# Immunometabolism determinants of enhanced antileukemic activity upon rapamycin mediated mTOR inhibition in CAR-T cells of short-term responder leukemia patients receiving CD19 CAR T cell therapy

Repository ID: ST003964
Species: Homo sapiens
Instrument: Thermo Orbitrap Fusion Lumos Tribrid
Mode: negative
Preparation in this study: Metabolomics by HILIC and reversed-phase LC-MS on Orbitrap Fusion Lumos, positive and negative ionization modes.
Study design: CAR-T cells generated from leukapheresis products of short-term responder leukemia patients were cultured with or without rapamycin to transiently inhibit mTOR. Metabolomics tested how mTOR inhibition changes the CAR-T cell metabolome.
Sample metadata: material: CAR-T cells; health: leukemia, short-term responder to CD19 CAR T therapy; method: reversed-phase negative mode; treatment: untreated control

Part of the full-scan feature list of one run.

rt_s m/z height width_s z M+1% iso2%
552 209.0293 5.9e5 7 - - -
552 363.0786 5.6e5 6 1 22 -
552 172.0494 4.0e5 7 - - -
552 346.1095 3.0e5 6 - - -
552 354.0653 2.8e5 5 - - -
552 291.0231 2.5e5 7 - - -
552 233.9933 1.9e5 6 1 15 -
552 187.0474 1.3e5 6 - - -
552 150.8156 1.2e5 4 - - -
552 352.0661 1.2e5 5 - - -
552 570.0662 1.2e5 5 - - -
552 233.0042 1.2e5 7 - - -
552 340.0924 1.2e5 5 - - -
552 355.0727 1.1e5 5 - - -
552 562.0578 1.1e5 5 1 40 -
552 368.0913 1.0e5 7 - - -
552 508.1384 9.4e4 4 - - -
552 185.0066 8.6e4 6 - - -
552 293.0116 7.1e4 8 - - -
552 217.0129 6.8e4 6 - - -
553 379.0502 7.7e5 6 1 4 16
553 324.1276 4.2e5 5 - - -
553 359.0688 3.8e5 5 - - -
553 327.1070 3.6e5 5 - - -
553 355.0572 3.6e5 5 - - -
553 133.0602 3.1e5 5 - - -
553 149.0649 1.9e5 5 - - -
553 561.1179 1.8e5 6 1 11 -
553 189.0266 1.7e5 7 - - -
553 271.0296 1.5e5 7 - - -
553 493.1740 1.2e5 5 - - -
553 364.0722 9.5e4 5 - - -
553 235.0034 9.5e4 7 - - -
553 166.0510 9.5e4 26 - - -
553 546.0873 8.6e4 5 - - -
553 742.1296 8.6e4 5 1 51 71
553 149.0944 7.8e4 5 - - -
553 153.0848 7.7e4 5 - - -
553 175.0569 7.0e4 7 - - -
553 552.1027 6.3e5 6 1 39 5
553 392.0373 2.6e5 6 - - -
553 543.1547 2.0e5 7 - - -
553 215.0412 1.9e5 6 - - -
553 529.1172 1.4e5 5 - - -
553 269.9700 1.4e5 6 - - -
553 361.0642 1.2e5 5 - - -
553 726.1621 1.1e5 6 1 28 -
553 327.1351 9.4e4 5 - - -
553 207.0057 9.0e4 9 - - -
553 394.0342 8.6e4 5 - - -
553 749.1498 8.0e4 7 - - -
553 593.0560 8.0e4 6 - - -
553 571.0732 7.4e4 5 - - -
553 551.0990 7.4e4 6 - - -
553 555.1053 7.1e4 5 - - -
553 528.1249 7.1e4 5 - - -
553 766.1093 6.8e4 5 1 71 -
554 277.9326 4.8e5 7 - - -
554 211.0264 2.0e5 7 - - -
554 537.1379 2.0e5 7 - - -
554 583.1003 1.3e5 7 - - -
554 575.0922 1.3e5 7 - - -
554 291.9988 1.2e5 7 - - -
554 559.1208 1.2e5 7 - - -
554 242.9639 1.1e5 8 - - -
554 236.0485 1.0e5 7 - - -
554 385.0656 9.8e4 7 - - -
554 378.0469 8.1e4 6 - - -
555 250.9956 7.5e5 9 1 4 14
555 414.0194 1.4e5 7 - - -
555 335.9470 1.1e5 8 - - -
555 257.0079 1.1e5 8 - - -
555 748.1445 8.7e4 7 - - -
555 260.0035 7.8e4 8 1 26 27
555 455.0456 7.6e4 8 - - -
555 235.0232 3.3e5 9 - - -
555 424.0481 1.4e5 8 - - -
555 267.0397 1.2e5 9 - - -
555 565.1369 1.1e5 8 - - -
555 308.9860 9.1e4 9 - - -
555 437.0089 7.3e4 8 - - -
556 241.0404 7.5e5 9 - - -
556 257.8192 1.6e5 25 - - -
556 345.9757 1.4e5 9 - - -
556 231.0110 1.3e5 10 - - -
556 285.9644 1.2e5 9 - - -
556 363.9807 8.8e4 4 - - -
556 326.9909 6.9e4 5 - - -
556 318.9831 1.2e5 5 - - -
556 303.0107 8.9e4 5 - - -
557 309.0277 1.1e5 5 - - -
557 255.8222 1.8e5 25 - - -
558 162.8392 4.3e5 5 1 3 36
559 197.9402 1.9e5 75 - - -
560 162.8392 4.3e5 3 - - -
560 170.9415 2.5e5 67 - - -
561 196.9411 2.0e5 72 - - -
561 248.9188 1.4e5 66 - - -
561 146.9387 4.5e5 7 - - -
561 154.9466 7.2e4 74 - - -
562 181.0507 1.3e5 5 - - -
562 199.9363 1.3e5 72 - - -
563 188.9076 1.0e5 57 - - -
564 116.9285 7.4e5 2 - - -
564 162.8392 4.5e5 2 - - -
564 172.9372 1.4e5 84 - - -
564 200.9332 1.4e5 73 - - -
564 134.0473 1.1e5 6 - - -
564 342.0877 1.6e5 4 1 15 -
568 334.9113 8.5e4 83 - - -
570 160.8422 5.1e5 24 1 3 99
570 207.8367 2.0e5 21 - - -
570 205.8397 2.0e5 21 - - -
571 146.9386 4.9e5 159 - - -
571 132.8679 1.7e5 126 - - -
571 178.9778 1.6e5 109 - - -
571 152.9786 1.2e5 78 - - -
571 114.9516 1.1e5 68 - - -
572 206.1016 1.1e5 6 - - -
572 142.9466 8.6e4 70 - - -
573 256.9551 1.0e5 114 - - -
574 154.9743 9.7e4 110 - - -
576 145.0507 3.4e5 60 1 7 -
577 206.9726 2.4e5 131 1 5 -
577 440.1326 2.0e5 5 1 22 -
577 187.0612 1.5e5 25 1 10 -
577 189.0769 7.4e4 32 - - -
577 180.9735 7.5e5 112 1 4 -
578 230.9559 1.9e5 106 - - -
578 134.8654 1.2e5 89 - - -
578 190.0544 9.2e4 4 - - -
578 123.9464 8.5e4 154 - - -
581 387.0255 3.1e5 4 1 11 -
581 404.0158 7.2e4 4 - - -
582 102.9488 1.1e5 166 - - -
584 228.1631 7.2e4 4 - - -
589 258.9157 1.2e5 130 - - -
591 231.0875 1.2e5 38 - - -
591 257.9135 1.0e5 165 - - -
592 180.8997 1.4e5 124 - - -
593 171.0122 3.5e5 6 1 9 -
594 129.0557 2.4e5 33 1 6 -
595 213.0767 1.0e5 62 - - -
599 243.0873 1.2e5 28 - - -
600 126.8810 9.7e4 110 - - -
602 201.0768 3.0e5 13 - - -
602 172.8679 8.7e4 104 - - -
603 134.0611 1.1e5 5 - - -
605 203.0924 1.6e5 6 - - -
606 170.8709 1.4e5 99 - - -
608 159.0663 6.6e5 13 - - -
608 326.9034 9.4e4 161 - - -
608 136.9098 7.0e4 128 - - -
609 219.8455 1.5e5 154 - - -
609 181.0483 8.0e4 10 - - -
612 307.8561 1.0e5 116 - - -
612 121.0295 1.6e5 25 1 16 -
612 243.0807 1.0e5 4 - - -
613 303.9136 8.7e4 159 1 29 -
615 165.0193 5.0e5 24 1 9 -
617 255.8222 1.6e5 96 - - -
617 197.8080 9.3e4 61 - - -
617 195.8110 7.0e4 55 - - -
618 215.8684 2.6e5 95 - - -
618 205.8397 2.0e5 77 - - -
619 207.9311 6.3e5 152 - - -
619 225.8974 3.0e5 148 - - -
619 225.0076 9.7e4 5 - - -
619 274.1278 9.6e4 4 - - -
620 203.0924 1.2e5 8 - - -
621 275.8795 7.9e4 146 - - -
623 285.9085 1.6e5 184 - - -
624 207.8367 1.8e5 79 - - -
624 192.0667 8.3e4 5 - - -
624 420.8413 7.5e4 117 - - -
624 394.8907 9.7e4 166 - - -
625 236.9290 1.3e5 155 - - -
626 217.8655 1.7e5 94 - - -
626 241.0846 1.2e5 6 - - -
626 213.0227 8.3e4 4 - - -
627 165.0751 9.3e4 4 - - -
627 267.8478 8.1e4 110 - - -
628 186.1136 4.2e5 4 1 9 -
628 162.9825 1.5e5 86 - - -
628 125.8732 7.7e4 86 - - -
629 215.0924 4.3e5 17 1 11 -
631 209.0454 2.1e5 4 - - -
631 247.1187 1.6e5 5 - - -
631 866.3527 1.4e5 5 2 100 -
632 239.9030 2.6e5 191 - - -
632 131.0714 2.2e5 27 - - -
633 352.8536 1.2e5 132 - - -
634 217.1081 2.5e5 6 1 11 -
635 231.1238 9.6e4 6 - - -
635 145.9308 5.1e5 182 - - -
635 188.9979 3.0e5 193 - - -
635 209.9268 9.0e4 166 - - -
637 271.1186 1.5e5 74 1 16 -
637 229.8743 1.3e5 162 - - -
638 233.9308 1.9e5 179 - - -
